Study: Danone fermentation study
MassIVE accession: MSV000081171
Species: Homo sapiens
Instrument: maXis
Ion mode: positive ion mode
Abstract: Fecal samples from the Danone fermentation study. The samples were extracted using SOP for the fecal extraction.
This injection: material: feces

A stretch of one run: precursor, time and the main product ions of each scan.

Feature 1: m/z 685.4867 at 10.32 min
87.0437 -> 31; 99.0799 -> 36; 175.1341 -> 35; 233.1731 -> 29; 267.1832 -> 29; 305.8737 -> 41; 403.2437 -> 100; 404.2490 -> 29; 447.2975 -> 48; 679.4536 -> 35

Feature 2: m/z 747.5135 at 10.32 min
419.2521 -> 32; 420.2566 -> 5; 701.5073 -> 100; 702.5121 -> 34; 703.5180 -> 16; 744.1707 -> 5; 744.5054 -> 7; 744.8418 -> 5; 745.4962 -> 7; 745.5634 -> 8

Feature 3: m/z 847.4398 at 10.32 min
283.2621 -> 10; 679.5275 -> 100; 680.5308 -> 47; 681.5350 -> 11; 807.9933 -> 8; 843.5656 -> 28; 844.0666 -> 14; 844.5834 -> 22; 845.0886 -> 17; 845.5884 -> 19

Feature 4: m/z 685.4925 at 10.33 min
87.0444 -> 33; 99.0803 -> 32; 215.1448 -> 45; 345.2017 -> 32; 389.2520 -> 69; 403.2461 -> 100; 447.2983 -> 36; 467.3091 -> 29; 621.4167 -> 33; 679.4578 -> 35

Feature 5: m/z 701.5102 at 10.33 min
389.2289 -> 12; 419.2512 -> 34; 420.2558 -> 17; 698.4556 -> 34; 698.5342 -> 13; 698.9609 -> 22; 699.4704 -> 28; 699.5452 -> 15; 699.9811 -> 12; 701.5136 -> 100

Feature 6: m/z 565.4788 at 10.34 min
111.1167 -> 4; 282.2818 -> 11; 310.3106 -> 8; 349.4233 -> 3; 517.3196 -> 3; 525.8851 -> 3; 562.3362 -> 12; 563.3783 -> 11; 563.4501 -> 8; 565.4780 -> 100

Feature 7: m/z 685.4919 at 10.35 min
87.0455 -> 40; 117.0897 -> 46; 244.1653 -> 35; 247.8310 -> 35; 306.2108 -> 37; 403.2476 -> 100; 438.2851 -> 33; 447.2916 -> 35; 679.4634 -> 46; 683.5251 -> 55

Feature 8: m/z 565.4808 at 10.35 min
99.0427 -> 3; 158.9649 -> 3; 282.2930 -> 4; 283.2799 -> 3; 310.3148 -> 7; 562.3275 -> 8; 563.3257 -> 5; 563.4067 -> 3; 563.5267 -> 3; 565.4816 -> 100

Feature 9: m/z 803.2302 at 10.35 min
99.0783 -> 7; 267.1800 -> 7; 467.3154 -> 7; 799.6058 -> 12; 800.0519 -> 7; 800.5455 -> 15; 800.6129 -> 13; 801.2202 -> 17; 801.5773 -> 26; 803.2210 -> 100

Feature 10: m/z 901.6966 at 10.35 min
101.0723 -> 8; 283.2641 -> 9; 897.6526 -> 14; 897.9521 -> 13; 898.3034 -> 8; 898.6641 -> 26; 899.6305 -> 47; 899.9611 -> 32; 900.1351 -> 10; 901.6984 -> 100

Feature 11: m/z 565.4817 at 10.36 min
282.2789 -> 14; 287.1905 -> 3; 310.3204 -> 4; 338.1082 -> 3; 364.3086 -> 3; 366.1556 -> 3; 562.3271 -> 10; 563.3292 -> 3; 563.3834 -> 8; 565.4805 -> 100

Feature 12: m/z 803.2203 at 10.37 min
99.0799 -> 7; 101.0697 -> 10; 175.1315 -> 5; 409.2721 -> 5; 799.5856 -> 8; 800.5550 -> 10; 800.6306 -> 6; 801.2286 -> 9; 801.5742 -> 27; 803.2234 -> 100

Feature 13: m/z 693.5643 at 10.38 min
117.0914 -> 6; 311.1986 -> 4; 385.2359 -> 20; 630.5415 -> 5; 690.4576 -> 9; 690.5313 -> 8; 690.9767 -> 9; 691.4597 -> 31; 691.5393 -> 6; 693.5662 -> 100

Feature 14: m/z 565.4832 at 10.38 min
282.2845 -> 6; 309.3300 -> 3; 310.3098 -> 5; 562.3334 -> 7; 562.3904 -> 3; 563.2975 -> 3; 563.3391 -> 3; 563.3849 -> 5; 563.4877 -> 5; 565.4794 -> 100

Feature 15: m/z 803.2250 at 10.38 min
175.1293 -> 7; 554.8694 -> 6; 621.4243 -> 6; 737.5511 -> 8; 799.6172 -> 6; 800.5513 -> 12; 800.8923 -> 6; 801.2346 -> 12; 801.5723 -> 36; 803.2230 -> 100

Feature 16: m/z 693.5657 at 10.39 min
87.0447 -> 7; 117.0927 -> 6; 385.2385 -> 19; 690.4780 -> 5; 690.5400 -> 6; 691.4612 -> 29; 691.5229 -> 5; 691.5663 -> 8; 691.7931 -> 9; 693.5667 -> 100

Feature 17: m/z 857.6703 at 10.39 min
496.3392 -> 5; 525.3537 -> 5; 569.3436 -> 5; 641.9351 -> 5; 803.2379 -> 9; 853.5925 -> 8; 854.6147 -> 8; 854.6747 -> 9; 855.6149 -> 10; 857.6677 -> 100

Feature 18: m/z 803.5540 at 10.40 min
438.2863 -> 12; 679.4610 -> 12; 799.6003 -> 15; 800.5316 -> 9; 800.8966 -> 10; 801.2441 -> 18; 801.5739 -> 34; 801.8261 -> 9; 801.9138 -> 20; 803.5546 -> 100

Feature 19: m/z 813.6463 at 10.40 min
284.2670 -> 8; 809.5909 -> 18; 809.6836 -> 11; 810.5430 -> 7; 810.6139 -> 8; 811.5646 -> 13; 811.6348 -> 19; 811.9017 -> 8; 812.0538 -> 14; 813.6465 -> 100

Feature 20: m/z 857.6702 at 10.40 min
99.0781 -> 3; 175.1316 -> 3; 283.2615 -> 4; 284.2653 -> 6; 803.5751 -> 4; 803.8998 -> 3; 853.6389 -> 8; 854.6257 -> 6; 855.6506 -> 11; 857.6682 -> 100

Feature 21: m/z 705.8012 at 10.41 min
87.0438 -> 22; 117.0905 -> 12; 365.1344 -> 86; 366.1382 -> 14; 371.2474 -> 10; 702.5385 -> 16; 703.5237 -> 23; 703.8040 -> 12; 704.1441 -> 31; 705.8058 -> 100

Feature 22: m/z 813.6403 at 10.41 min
101.0697 -> 5; 460.2821 -> 4; 809.5490 -> 4; 809.6046 -> 5; 809.7090 -> 6; 810.6353 -> 5; 811.5731 -> 11; 811.6262 -> 14; 812.0511 -> 5; 813.6428 -> 100

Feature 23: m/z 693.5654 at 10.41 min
87.0438 -> 12; 99.0779 -> 8; 175.1333 -> 9; 385.2342 -> 19; 413.2667 -> 12; 527.4191 -> 7; 690.5357 -> 11; 691.4673 -> 24; 691.7844 -> 10; 693.5680 -> 100

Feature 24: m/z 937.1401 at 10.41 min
283.2604 -> 12; 337.1080 -> 11; 902.1016 -> 12; 913.6332 -> 17; 914.6379 -> 10; 933.6463 -> 17; 934.1639 -> 33; 934.6685 -> 42; 935.1587 -> 22; 937.1400 -> 100

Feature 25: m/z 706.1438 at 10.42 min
186.1254 -> 8; 273.1920 -> 9; 365.1327 -> 77; 366.1329 -> 12; 395.2574 -> 10; 702.5099 -> 9; 703.8131 -> 18; 704.1381 -> 13; 704.4958 -> 23; 706.1375 -> 100

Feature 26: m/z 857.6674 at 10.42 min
87.0440 -> 4; 283.2617 -> 9; 363.9108 -> 4; 438.7885 -> 5; 569.3553 -> 4; 612.4154 -> 5; 853.5948 -> 5; 854.6332 -> 7; 855.6477 -> 7; 857.6707 -> 100

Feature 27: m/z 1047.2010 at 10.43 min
87.0421 -> 9; 101.0757 -> 3; 821.8981 -> 3; 995.7020 -> 3; 1024.1927 -> 6; 1024.7086 -> 5; 1044.2316 -> 20; 1044.7273 -> 11; 1045.2230 -> 13; 1047.2106 -> 100

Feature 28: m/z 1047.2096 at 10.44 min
87.0435 -> 12; 261.1676 -> 3; 1023.7034 -> 7; 1024.1913 -> 7; 1024.6887 -> 5; 1044.2190 -> 15; 1044.7336 -> 21; 1045.2432 -> 20; 1045.7051 -> 5; 1047.2058 -> 100

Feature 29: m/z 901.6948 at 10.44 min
283.2587 -> 5; 284.2625 -> 5; 897.6934 -> 10; 897.8155 -> 4; 898.5739 -> 3; 898.9938 -> 4; 899.6337 -> 16; 899.9526 -> 17; 900.1165 -> 4; 901.6959 -> 100

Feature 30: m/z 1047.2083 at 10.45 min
87.0446 -> 10; 203.1305 -> 4; 1023.6942 -> 7; 1024.1992 -> 10; 1024.6940 -> 5; 1044.2374 -> 9; 1044.7290 -> 14; 1044.9829 -> 2; 1045.2274 -> 12; 1047.2062 -> 100

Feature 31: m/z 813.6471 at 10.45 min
283.2543 -> 3; 284.2691 -> 3; 309.2789 -> 2; 792.5586 -> 3; 809.6115 -> 4; 809.6837 -> 3; 810.5461 -> 4; 810.6246 -> 3; 811.6252 -> 12; 813.6423 -> 100

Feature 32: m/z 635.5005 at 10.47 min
101.0705 -> 24; 283.2655 -> 20; 284.2660 -> 6; 309.2849 -> 7; 325.1995 -> 6; 351.2278 -> 40; 632.5543 -> 6; 633.4259 -> 8; 633.4827 -> 18; 635.5023 -> 100

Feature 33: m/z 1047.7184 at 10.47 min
87.0434 -> 5; 973.1416 -> 2; 1023.6968 -> 4; 1024.2010 -> 6; 1024.7142 -> 4; 1044.2332 -> 10; 1044.7382 -> 18; 1045.2507 -> 16; 1045.7478 -> 11; 1047.7177 -> 100

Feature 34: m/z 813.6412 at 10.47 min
255.1575 -> 3; 283.2640 -> 5; 284.2659 -> 4; 501.2920 -> 2; 769.4996 -> 2; 770.4938 -> 2; 809.6123 -> 4; 811.6187 -> 5; 812.0526 -> 4; 813.6444 -> 100

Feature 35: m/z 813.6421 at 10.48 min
283.2649 -> 3; 284.2711 -> 3; 701.5066 -> 6; 702.5259 -> 2; 791.5384 -> 2; 809.6059 -> 2; 809.6824 -> 3; 811.6049 -> 8; 812.0646 -> 4; 813.6445 -> 100

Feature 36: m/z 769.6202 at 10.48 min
283.2636 -> 3; 469.2952 -> 4; 487.2981 -> 4; 701.5121 -> 6; 702.5004 -> 4; 765.5825 -> 6; 765.6554 -> 4; 766.6413 -> 4; 767.5984 -> 7; 769.6168 -> 100

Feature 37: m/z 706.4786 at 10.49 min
81.0335 -> 5; 365.1364 -> 30; 366.1334 -> 10; 703.5511 -> 9; 703.8121 -> 8; 704.1536 -> 8; 704.4654 -> 11; 704.8370 -> 6; 704.9443 -> 8; 706.4820 -> 100

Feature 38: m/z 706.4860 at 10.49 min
87.0438 -> 7; 215.1453 -> 6; 247.8290 -> 6; 365.1372 -> 21; 366.1423 -> 6; 703.8105 -> 9; 704.1506 -> 6; 704.4964 -> 15; 704.8314 -> 11; 706.4833 -> 100

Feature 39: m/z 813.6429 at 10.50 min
87.0449 -> 3; 283.2617 -> 4; 701.5104 -> 11; 702.5151 -> 7; 769.5129 -> 3; 809.6161 -> 2; 809.6800 -> 3; 810.6357 -> 3; 811.6166 -> 5; 813.6444 -> 100

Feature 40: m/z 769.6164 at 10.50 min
227.8194 -> 2; 359.1785 -> 3; 487.3045 -> 6; 701.5107 -> 9; 702.5142 -> 3; 765.6096 -> 4; 766.6017 -> 4; 767.1976 -> 2; 767.5909 -> 11; 769.6187 -> 100

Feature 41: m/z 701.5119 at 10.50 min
81.0304 -> 18; 87.0444 -> 28; 175.1337 -> 15; 417.2390 -> 31; 698.4499 -> 27; 698.9570 -> 26; 699.4667 -> 22; 699.5239 -> 14; 699.9961 -> 19; 701.5154 -> 100

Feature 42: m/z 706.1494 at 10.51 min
81.0315 -> 5; 87.0441 -> 5; 117.0901 -> 10; 175.1331 -> 5; 365.1394 -> 15; 703.5220 -> 4; 703.8270 -> 10; 704.1502 -> 10; 704.4794 -> 12; 706.1484 -> 100

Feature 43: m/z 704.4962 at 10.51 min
87.0449 -> 59; 117.0903 -> 40; 229.1463 -> 31; 244.1645 -> 27; 365.1371 -> 69; 417.2461 -> 27; 698.8331 -> 26; 701.5043 -> 100; 702.5137 -> 71; 704.4974 -> 69

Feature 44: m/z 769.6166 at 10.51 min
101.0717 -> 3; 481.3316 -> 2; 487.3067 -> 3; 701.5099 -> 6; 703.5118 -> 2; 766.5782 -> 3; 767.5400 -> 3; 767.6066 -> 11; 767.8746 -> 3; 769.6147 -> 100

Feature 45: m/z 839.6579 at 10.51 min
87.0447 -> 4; 537.3467 -> 4; 701.5149 -> 11; 702.5202 -> 6; 820.5747 -> 4; 836.5876 -> 6; 837.4839 -> 7; 837.5941 -> 10; 837.6430 -> 8; 839.6580 -> 100

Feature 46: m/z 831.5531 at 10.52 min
101.0690 -> 6; 309.2804 -> 23; 763.5705 -> 100; 764.5729 -> 64; 765.5769 -> 12; 827.6038 -> 7; 827.6600 -> 6; 828.5469 -> 6; 829.6134 -> 8; 829.6312 -> 7

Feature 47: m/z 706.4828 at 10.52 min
87.0448 -> 5; 117.0907 -> 5; 186.1234 -> 3; 365.1382 -> 11; 703.8134 -> 5; 704.1484 -> 5; 704.4929 -> 9; 704.8293 -> 8; 704.9622 -> 3; 706.4843 -> 100

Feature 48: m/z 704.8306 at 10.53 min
81.0306 -> 24; 87.0442 -> 56; 99.0793 -> 25; 117.0903 -> 35; 175.1322 -> 31; 200.1235 -> 34; 365.1364 -> 100; 701.5111 -> 54; 702.5296 -> 32; 704.8223 -> 42

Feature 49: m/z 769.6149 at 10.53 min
101.0695 -> 3; 283.2649 -> 4; 284.2733 -> 4; 487.3077 -> 4; 701.5078 -> 3; 765.5688 -> 3; 766.5983 -> 4; 767.5168 -> 2; 767.5961 -> 7; 769.6149 -> 100

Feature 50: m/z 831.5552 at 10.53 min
309.2797 -> 30; 763.4794 -> 8; 763.5693 -> 100; 764.5759 -> 50; 765.5854 -> 11; 827.6409 -> 9; 828.6463 -> 10; 829.6318 -> 9; 829.6791 -> 8; 831.5651 -> 7

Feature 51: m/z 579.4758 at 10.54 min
87.0411 -> 3; 95.0893 -> 3; 295.2048 -> 42; 296.2015 -> 6; 297.2086 -> 3; 301.2134 -> 3; 577.3421 -> 4; 577.3882 -> 4; 577.4206 -> 4; 579.4753 -> 100

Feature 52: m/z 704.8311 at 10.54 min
117.0901 -> 38; 175.1335 -> 33; 233.1732 -> 36; 325.2167 -> 30; 365.1337 -> 100; 438.2887 -> 30; 679.4641 -> 33; 701.5247 -> 42; 702.5439 -> 34; 704.8329 -> 49

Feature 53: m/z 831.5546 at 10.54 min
309.2773 -> 48; 368.2194 -> 5; 763.5704 -> 100; 764.5698 -> 52; 765.5692 -> 13; 827.6039 -> 7; 828.5867 -> 9; 829.5516 -> 5; 829.6172 -> 21; 829.8917 -> 6

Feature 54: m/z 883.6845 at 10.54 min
309.2787 -> 6; 861.5953 -> 5; 879.6057 -> 8; 879.9319 -> 7; 880.2612 -> 5; 880.6055 -> 8; 880.6788 -> 5; 880.9270 -> 5; 881.6746 -> 11; 883.6857 -> 100

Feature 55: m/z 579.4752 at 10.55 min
109.1018 -> 2; 206.1362 -> 2; 262.2468 -> 2; 295.2072 -> 24; 296.2102 -> 6; 336.3207 -> 2; 529.3896 -> 2; 576.4155 -> 3; 577.4764 -> 2; 579.4769 -> 100

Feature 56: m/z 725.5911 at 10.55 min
87.0454 -> 5; 685.4360 -> 33; 686.4421 -> 14; 705.4646 -> 5; 706.1513 -> 9; 706.4861 -> 11; 722.6191 -> 4; 723.5112 -> 4; 723.5875 -> 13; 725.5893 -> 100

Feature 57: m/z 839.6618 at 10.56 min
309.2826 -> 5; 310.2862 -> 7; 553.3546 -> 5; 583.4282 -> 4; 835.6396 -> 4; 835.7169 -> 4; 836.6431 -> 4; 837.5328 -> 4; 837.6540 -> 6; 839.6603 -> 100

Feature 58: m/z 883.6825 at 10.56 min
309.2771 -> 5; 879.5919 -> 5; 879.6616 -> 5; 879.9385 -> 10; 880.2559 -> 7; 880.5908 -> 8; 880.6586 -> 7; 880.9312 -> 7; 881.6754 -> 7; 883.6860 -> 100

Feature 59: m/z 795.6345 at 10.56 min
309.2823 -> 5; 485.2818 -> 7; 513.3680 -> 6; 525.3526 -> 5; 791.5572 -> 4; 792.5410 -> 4; 792.6147 -> 5; 793.4914 -> 35; 793.6261 -> 10; 795.6312 -> 100

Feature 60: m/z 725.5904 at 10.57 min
685.4307 -> 19; 686.4376 -> 8; 705.4861 -> 3; 706.4863 -> 6; 706.8170 -> 3; 722.5179 -> 4; 722.6083 -> 4; 723.5117 -> 3; 723.5785 -> 11; 725.5924 -> 100

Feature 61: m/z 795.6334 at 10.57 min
310.2845 -> 3; 485.2910 -> 5; 513.3703 -> 4; 747.4869 -> 3; 791.6859 -> 4; 792.0376 -> 6; 792.5449 -> 4; 793.4899 -> 27; 793.6005 -> 5; 795.6317 -> 100

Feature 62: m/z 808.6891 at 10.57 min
283.2644 -> 100; 284.2668 -> 21; 759.5222 -> 5; 804.5634 -> 9; 805.2277 -> 5; 805.5265 -> 15; 805.6365 -> 16; 806.5475 -> 11; 806.6343 -> 9; 808.6886 -> 47

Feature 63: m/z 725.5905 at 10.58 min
411.3613 -> 6; 685.4363 -> 14; 686.4326 -> 13; 706.1511 -> 4; 706.4866 -> 4; 722.5353 -> 4; 722.6089 -> 3; 723.5704 -> 12; 723.6362 -> 3; 725.5901 -> 100

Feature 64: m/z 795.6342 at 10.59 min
117.0905 -> 3; 309.2761 -> 5; 447.2905 -> 3; 485.2862 -> 5; 791.7401 -> 3; 792.5360 -> 3; 793.4935 -> 17; 793.5484 -> 7; 793.6113 -> 5; 795.6298 -> 100

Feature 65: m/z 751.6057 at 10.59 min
87.0445 -> 5; 101.0687 -> 10; 309.2837 -> 5; 471.3143 -> 5; 747.5884 -> 7; 748.4967 -> 10; 748.5761 -> 7; 749.5073 -> 6; 749.5869 -> 13; 751.6039 -> 100

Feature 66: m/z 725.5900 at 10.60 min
87.0453 -> 4; 283.2673 -> 2; 401.2320 -> 3; 685.4369 -> 16; 686.4371 -> 2; 706.1493 -> 8; 706.4825 -> 4; 706.8292 -> 4; 723.5703 -> 8; 725.5892 -> 100

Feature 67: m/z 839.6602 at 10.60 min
309.2801 -> 4; 310.2805 -> 5; 682.6269 -> 4; 835.6093 -> 2; 835.6641 -> 2; 836.6428 -> 2; 837.2186 -> 2; 837.6148 -> 4; 837.6611 -> 3; 839.6568 -> 100

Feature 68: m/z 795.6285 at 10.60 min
267.1792 -> 3; 309.2820 -> 4; 310.2769 -> 3; 485.2915 -> 5; 791.6753 -> 3; 792.0342 -> 3; 792.6734 -> 5; 793.4875 -> 15; 793.6317 -> 5; 795.6317 -> 100

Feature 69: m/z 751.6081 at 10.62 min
87.0441 -> 4; 465.3337 -> 4; 702.5052 -> 4; 748.5067 -> 5; 748.5718 -> 5; 749.5396 -> 6; 749.5883 -> 11; 749.9617 -> 4; 750.0237 -> 4; 751.6038 -> 100

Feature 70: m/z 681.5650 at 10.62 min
337.1046 -> 37; 338.1072 -> 8; 365.1358 -> 71; 366.0981 -> 4; 366.1438 -> 15; 369.2402 -> 10; 678.4182 -> 5; 678.5555 -> 7; 679.5481 -> 8; 681.5622 -> 100

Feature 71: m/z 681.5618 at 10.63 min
87.0452 -> 5; 337.1043 -> 27; 365.1359 -> 63; 366.1414 -> 11; 369.2412 -> 5; 663.4562 -> 5; 678.4097 -> 13; 679.4631 -> 6; 679.5433 -> 15; 681.5618 -> 100

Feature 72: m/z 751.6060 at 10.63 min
463.3142 -> 3; 465.3398 -> 4; 471.3100 -> 9; 747.5720 -> 3; 748.4929 -> 6; 748.5865 -> 5; 749.5073 -> 3; 749.5955 -> 15; 749.8306 -> 5; 751.6042 -> 100

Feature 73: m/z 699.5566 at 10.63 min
87.0434 -> 18; 117.0908 -> 25; 186.1276 -> 17; 247.8319 -> 14; 380.2527 -> 16; 387.2517 -> 93; 447.2932 -> 22; 563.3798 -> 16; 697.5309 -> 19; 699.5547 -> 100

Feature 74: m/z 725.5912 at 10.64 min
87.0436 -> 4; 588.5338 -> 2; 685.4354 -> 7; 686.4337 -> 4; 706.1498 -> 3; 723.1631 -> 6; 723.5032 -> 5; 723.5616 -> 3; 723.8361 -> 3; 725.5898 -> 100

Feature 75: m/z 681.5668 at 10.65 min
287.0939 -> 5; 337.1055 -> 50; 338.1155 -> 7; 365.1377 -> 67; 366.1367 -> 13; 663.4534 -> 6; 678.4239 -> 5; 679.4006 -> 6; 679.5317 -> 7; 681.5625 -> 100

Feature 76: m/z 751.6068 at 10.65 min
101.0714 -> 3; 465.3372 -> 4; 471.3067 -> 5; 748.5064 -> 9; 748.5834 -> 5; 748.8582 -> 4; 749.4954 -> 5; 749.5974 -> 13; 749.8442 -> 3; 751.6070 -> 100

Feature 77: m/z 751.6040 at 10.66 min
465.3366 -> 3; 471.3009 -> 2; 703.5177 -> 2; 706.5001 -> 2; 748.4977 -> 4; 748.5840 -> 2; 749.4697 -> 3; 749.6011 -> 8; 749.8409 -> 3; 751.6049 -> 100

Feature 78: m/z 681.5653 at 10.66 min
337.1056 -> 30; 338.1068 -> 3; 365.1356 -> 47; 366.1382 -> 13; 397.2643 -> 3; 678.4079 -> 3; 679.4122 -> 3; 679.4859 -> 5; 679.5366 -> 9; 681.5637 -> 100

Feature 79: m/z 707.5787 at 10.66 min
117.0889 -> 17; 365.1359 -> 40; 409.2614 -> 11; 447.2932 -> 12; 704.5018 -> 25; 704.8378 -> 14; 705.4601 -> 32; 705.5594 -> 15; 705.8062 -> 15; 707.5798 -> 100

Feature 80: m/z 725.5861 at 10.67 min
87.0424 -> 5; 117.0927 -> 1; 685.4406 -> 5; 686.4404 -> 1; 706.1522 -> 1; 723.1614 -> 7; 723.4957 -> 6; 723.5544 -> 3; 723.8365 -> 4; 725.5889 -> 100

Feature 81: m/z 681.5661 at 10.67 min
337.1042 -> 23; 338.1084 -> 5; 365.1348 -> 52; 366.1413 -> 13; 369.2360 -> 2; 663.4493 -> 3; 678.4095 -> 8; 679.4357 -> 2; 679.5502 -> 5; 681.5640 -> 100

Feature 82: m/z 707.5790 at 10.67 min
247.8279 -> 10; 325.2189 -> 13; 365.1346 -> 33; 366.1397 -> 10; 409.2668 -> 9; 704.4819 -> 12; 704.8301 -> 15; 705.4738 -> 21; 705.8090 -> 13; 707.5781 -> 100

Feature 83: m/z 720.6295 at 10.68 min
81.0301 -> 14; 87.0432 -> 62; 200.1224 -> 15; 229.1400 -> 12; 283.2614 -> 100; 284.2663 -> 26; 717.4713 -> 11; 717.5542 -> 18; 718.5938 -> 64; 720.6354 -> 47

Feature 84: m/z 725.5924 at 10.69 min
87.0438 -> 6; 685.4368 -> 5; 686.4402 -> 2; 706.1458 -> 3; 722.1810 -> 2; 723.1586 -> 7; 723.4947 -> 6; 723.5480 -> 4; 723.8314 -> 5; 725.5906 -> 100

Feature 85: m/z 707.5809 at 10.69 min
305.8725 -> 8; 365.1344 -> 34; 366.1394 -> 12; 679.4578 -> 9; 704.4883 -> 9; 705.1551 -> 8; 705.4696 -> 22; 705.5524 -> 10; 705.7999 -> 17; 707.5829 -> 100

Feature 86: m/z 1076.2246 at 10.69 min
87.0430 -> 5; 99.0806 -> 5; 117.0931 -> 4; 1047.7108 -> 4; 1048.2507 -> 4; 1052.7294 -> 4; 1073.2435 -> 15; 1073.7578 -> 23; 1074.2671 -> 11; 1076.2229 -> 100

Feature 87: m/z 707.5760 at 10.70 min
186.1248 -> 8; 267.1736 -> 11; 365.1334 -> 38; 679.4626 -> 6; 704.4953 -> 12; 704.8270 -> 7; 705.1612 -> 8; 705.4595 -> 20; 705.7999 -> 20; 707.5780 -> 100

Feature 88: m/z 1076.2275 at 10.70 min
87.0439 -> 12; 341.2053 -> 5; 707.4458 -> 4; 1048.2479 -> 4; 1052.7194 -> 6; 1072.2607 -> 5; 1073.2437 -> 19; 1073.7426 -> 27; 1074.2527 -> 23; 1076.2247 -> 100

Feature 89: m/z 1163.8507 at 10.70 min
240.9451 -> 6; 397.2705 -> 20; 398.2968 -> 5; 415.2897 -> 6; 771.5508 -> 19; 772.5667 -> 5; 790.5657 -> 11; 1076.2178 -> 13; 1077.2299 -> 7; 1163.8358 -> 100

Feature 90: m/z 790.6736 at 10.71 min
309.2787 -> 100; 310.2845 -> 15; 747.4864 -> 8; 786.5548 -> 10; 787.0410 -> 12; 787.5510 -> 18; 787.6379 -> 9; 788.6243 -> 9; 788.8726 -> 9; 790.6751 -> 19

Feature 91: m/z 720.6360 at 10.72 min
81.0303 -> 17; 87.0432 -> 32; 117.0902 -> 11; 203.1304 -> 7; 229.1471 -> 7; 283.2640 -> 100; 284.2643 -> 21; 717.5438 -> 9; 718.5886 -> 17; 720.6342 -> 62

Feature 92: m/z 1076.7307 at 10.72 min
87.0431 -> 17; 203.1267 -> 8; 1052.7111 -> 18; 1053.2200 -> 11; 1054.2112 -> 9; 1073.2539 -> 32; 1073.7423 -> 29; 1074.2504 -> 12; 1074.7734 -> 11; 1076.7316 -> 100

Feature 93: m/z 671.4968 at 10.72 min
249.1103 -> 69; 283.2649 -> 77; 365.1342 -> 22; 667.5552 -> 23; 668.4766 -> 32; 668.5456 -> 25; 669.4321 -> 100; 669.5479 -> 40; 669.9274 -> 61; 671.5011 -> 98

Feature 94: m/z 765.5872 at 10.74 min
101.0709 -> 100; 233.0739 -> 20; 283.2621 -> 75; 284.2724 -> 20; 762.5117 -> 21; 763.0141 -> 14; 763.4991 -> 35; 763.5827 -> 52; 763.8386 -> 14; 765.5851 -> 71

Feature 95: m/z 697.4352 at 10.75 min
233.0757 -> 70; 309.2822 -> 29; 389.2263 -> 31; 413.2641 -> 28; 629.4580 -> 100; 630.4620 -> 65; 631.4579 -> 24; 695.5294 -> 27; 695.5667 -> 35; 697.4393 -> 90

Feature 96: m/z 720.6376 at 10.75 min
87.0438 -> 27; 117.0920 -> 18; 200.1230 -> 19; 233.1769 -> 11; 283.2313 -> 13; 283.2656 -> 100; 284.2643 -> 29; 437.2990 -> 14; 718.5917 -> 32; 720.6335 -> 50

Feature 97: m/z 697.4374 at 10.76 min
81.0314 -> 13; 233.0778 -> 84; 234.0773 -> 17; 309.2794 -> 26; 629.4485 -> 92; 630.4540 -> 45; 693.5683 -> 13; 695.4625 -> 14; 695.5316 -> 25; 697.4358 -> 100

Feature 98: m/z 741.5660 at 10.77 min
309.2791 -> 50; 337.0935 -> 16; 401.2299 -> 100; 402.2321 -> 26; 425.2168 -> 11; 607.4785 -> 9; 738.4954 -> 14; 739.4771 -> 10; 739.5781 -> 51; 741.5602 -> 81

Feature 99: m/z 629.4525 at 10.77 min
87.0450 -> 2; 205.1929 -> 2; 233.0277 -> 3; 233.0771 -> 39; 234.0822 -> 8; 283.2621 -> 5; 626.3109 -> 2; 626.4514 -> 4; 627.4963 -> 4; 629.4494 -> 100

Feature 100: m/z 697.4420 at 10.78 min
87.0443 -> 25; 233.0774 -> 49; 309.2813 -> 35; 629.4476 -> 100; 630.4554 -> 55; 694.5638 -> 24; 695.5337 -> 27; 695.5512 -> 28; 695.5827 -> 31; 697.4344 -> 92
